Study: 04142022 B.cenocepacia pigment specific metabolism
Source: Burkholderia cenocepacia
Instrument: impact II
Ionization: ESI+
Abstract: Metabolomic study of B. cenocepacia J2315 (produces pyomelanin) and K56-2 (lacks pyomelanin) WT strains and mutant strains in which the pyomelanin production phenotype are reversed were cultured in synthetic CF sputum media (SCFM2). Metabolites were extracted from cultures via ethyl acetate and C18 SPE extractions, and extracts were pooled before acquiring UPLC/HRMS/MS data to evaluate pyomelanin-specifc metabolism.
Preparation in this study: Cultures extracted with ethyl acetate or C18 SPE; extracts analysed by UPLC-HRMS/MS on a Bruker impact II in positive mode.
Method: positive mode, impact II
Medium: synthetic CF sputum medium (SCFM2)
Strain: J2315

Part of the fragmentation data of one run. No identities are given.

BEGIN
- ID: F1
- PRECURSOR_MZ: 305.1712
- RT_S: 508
305.1714 = 999
END

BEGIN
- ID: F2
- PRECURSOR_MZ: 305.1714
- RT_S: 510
305.1718 = 999
END

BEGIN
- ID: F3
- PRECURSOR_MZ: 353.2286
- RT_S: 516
95.0850 = 40,
335.2193 = 51,
351.2130 = 208,
353.2298 = 999
END

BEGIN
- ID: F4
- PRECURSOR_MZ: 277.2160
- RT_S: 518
79.0530 = 423,
81.0684 = 524,
149.0216 = 912,
260.1069 = 999,
277.2169 = 854
END

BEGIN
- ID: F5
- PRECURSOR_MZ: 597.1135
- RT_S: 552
76.0742 = 999,
168.0108 = 339,
186.0224 = 184,
308.0156 = 309,
326.0265 = 370,
348.0457 = 194,
366.0578 = 205,
559.5807 = 387,
560.0840 = 262,
560.5807 = 199,
588.1076 = 400,
588.6107 = 246,
589.1083 = 196,
597.1140 = 627
END

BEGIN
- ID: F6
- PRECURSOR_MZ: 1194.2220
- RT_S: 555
1086.1246 = 102,
1087.1312 = 60,
1118.1512 = 84,
1143.1860 = 83,
1144.1881 = 54,
1161.1948 = 230,
1162.1997 = 140,
1163.1986 = 82,
1164.1978 = 40,
1175.2062 = 67,
1176.2115 = 46,
1194.2229 = 999
END

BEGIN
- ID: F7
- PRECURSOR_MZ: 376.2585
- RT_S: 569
125.0703 = 53,
126.0537 = 46,
208.1447 = 68,
209.1286 = 217,
210.1314 = 28,
218.1288 = 116,
219.1121 = 25,
275.1753 = 115,
276.1780 = 31,
292.2020 = 237,
293.1899 = 85,
302.1862 = 202,
303.1887 = 23,
376.2594 = 999
END

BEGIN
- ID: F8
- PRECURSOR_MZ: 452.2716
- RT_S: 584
337.2105 = 73,
363.2257 = 55,
381.2363 = 206,
382.2420 = 44,
452.2730 = 999
END

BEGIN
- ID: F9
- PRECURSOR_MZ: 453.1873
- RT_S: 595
381.2355 = 41,
453.1877 = 999
END

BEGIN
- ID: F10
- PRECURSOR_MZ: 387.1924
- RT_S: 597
83.0476 = 107,
101.0575 = 37,
147.1172 = 45,
175.0150 = 999,
176.0182 = 66,
227.0467 = 52,
231.0762 = 45,
275.0664 = 51,
331.1304 = 490,
332.1330 = 86,
387.1927 = 408
END

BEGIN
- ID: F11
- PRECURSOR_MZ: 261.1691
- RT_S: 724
118.9969 = 199,
121.0127 = 668,
135.0283 = 999,
137.0075 = 478,
149.0443 = 386,
151.0236 = 599,
163.0596 = 267,
169.0339 = 165,
177.0756 = 148,
191.0910 = 179,
219.1228 = 223,
233.1386 = 274,
251.1498 = 149,
261.1698 = 537
END

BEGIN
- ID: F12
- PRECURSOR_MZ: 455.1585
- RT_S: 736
119.0842 = 59,
135.0803 = 46,
455.1590 = 999
END

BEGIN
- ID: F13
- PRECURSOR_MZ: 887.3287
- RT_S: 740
119.0840 = 36,
455.1589 = 999,
456.1620 = 207,
457.1567 = 218
END

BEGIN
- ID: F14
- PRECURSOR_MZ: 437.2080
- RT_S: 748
195.0125 = 188,
204.0179 = 98,
204.9811 = 162,
217.0532 = 112,
222.9913 = 128,
235.0637 = 102,
253.0737 = 89,
261.0425 = 272,
279.0541 = 199,
279.1059 = 141,
297.0645 = 257,
298.1316 = 232,
307.1375 = 518,
437.2077 = 999
END

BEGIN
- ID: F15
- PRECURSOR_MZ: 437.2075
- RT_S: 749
167.9963 = 111,
195.0128 = 229,
204.0173 = 129,
204.9805 = 193,
217.0531 = 147,
222.9906 = 149,
235.0634 = 146,
261.0432 = 342,
279.0540 = 303,
279.1067 = 191,
297.0652 = 278,
298.1318 = 302,
307.1377 = 565,
437.2078 = 999
END

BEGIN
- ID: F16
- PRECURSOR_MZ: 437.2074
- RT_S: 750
177.0020 = 157,
186.0073 = 169,
195.0130 = 258,
204.9805 = 264,
217.0541 = 164,
222.9914 = 191,
235.0644 = 190,
261.0442 = 472,
279.0540 = 398,
279.1064 = 196,
297.0655 = 314,
298.1323 = 337,
307.1380 = 652,
437.2079 = 999
END

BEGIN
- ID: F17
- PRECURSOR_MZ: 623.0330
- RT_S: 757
345.2391 = 999,
346.2448 = 137,
540.0043 = 275,
623.0299 = 578
END

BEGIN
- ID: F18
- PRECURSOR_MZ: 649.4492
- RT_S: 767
301.1432 = 150,
302.1437 = 42,
369.2640 = 60,
649.4489 = 999
END

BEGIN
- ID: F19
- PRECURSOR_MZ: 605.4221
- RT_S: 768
301.1404 = 222,
302.1452 = 51,
605.4230 = 999
END

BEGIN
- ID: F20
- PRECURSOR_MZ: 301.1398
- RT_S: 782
95.0849 = 38,
109.1001 = 39,
117.0683 = 67,
131.0833 = 51,
133.1000 = 115,
159.1158 = 121,
173.1321 = 78,
211.2059 = 74,
285.2420 = 59,
301.1409 = 999
END

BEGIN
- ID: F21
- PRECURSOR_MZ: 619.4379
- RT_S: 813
301.1416 = 207,
302.1429 = 50,
339.2524 = 26,
619.4391 = 999
END

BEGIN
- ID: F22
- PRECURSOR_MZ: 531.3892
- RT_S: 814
291.1438 = 49,
513.3793 = 999,
514.3829 = 309,
515.3840 = 46,
531.3869 = 150
END

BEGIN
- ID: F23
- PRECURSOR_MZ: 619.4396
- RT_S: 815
301.1412 = 192,
302.1449 = 46,
339.2509 = 29,
540.0077 = 37,
619.4382 = 999
END

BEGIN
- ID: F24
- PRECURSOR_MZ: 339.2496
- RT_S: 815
281.2541 = 54,
337.3139 = 116,
339.2498 = 999
END

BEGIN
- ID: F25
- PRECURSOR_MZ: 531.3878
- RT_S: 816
291.1455 = 42,
303.1432 = 49,
345.3012 = 45,
513.3786 = 999,
514.3828 = 288,
531.3860 = 656
END

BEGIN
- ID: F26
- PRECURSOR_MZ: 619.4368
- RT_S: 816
301.1410 = 259,
302.1443 = 78,
339.2510 = 29,
619.4377 = 999
END

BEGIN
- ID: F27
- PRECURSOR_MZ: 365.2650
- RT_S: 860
365.1931 = 282,
365.2654 = 999
END

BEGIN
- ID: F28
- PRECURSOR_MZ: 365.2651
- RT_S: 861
365.1919 = 296,
365.2648 = 999
END

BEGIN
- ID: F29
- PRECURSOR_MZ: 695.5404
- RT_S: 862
353.2660 = 182,
354.2702 = 35,
365.1923 = 65,
365.2657 = 999,
366.2687 = 209
END

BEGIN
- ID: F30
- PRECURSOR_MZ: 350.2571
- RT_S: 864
95.0844 = 209,
112.0272 = 641,
130.9999 = 541,
231.1421 = 521,
295.1913 = 220,
335.2939 = 298,
350.2558 = 999
END
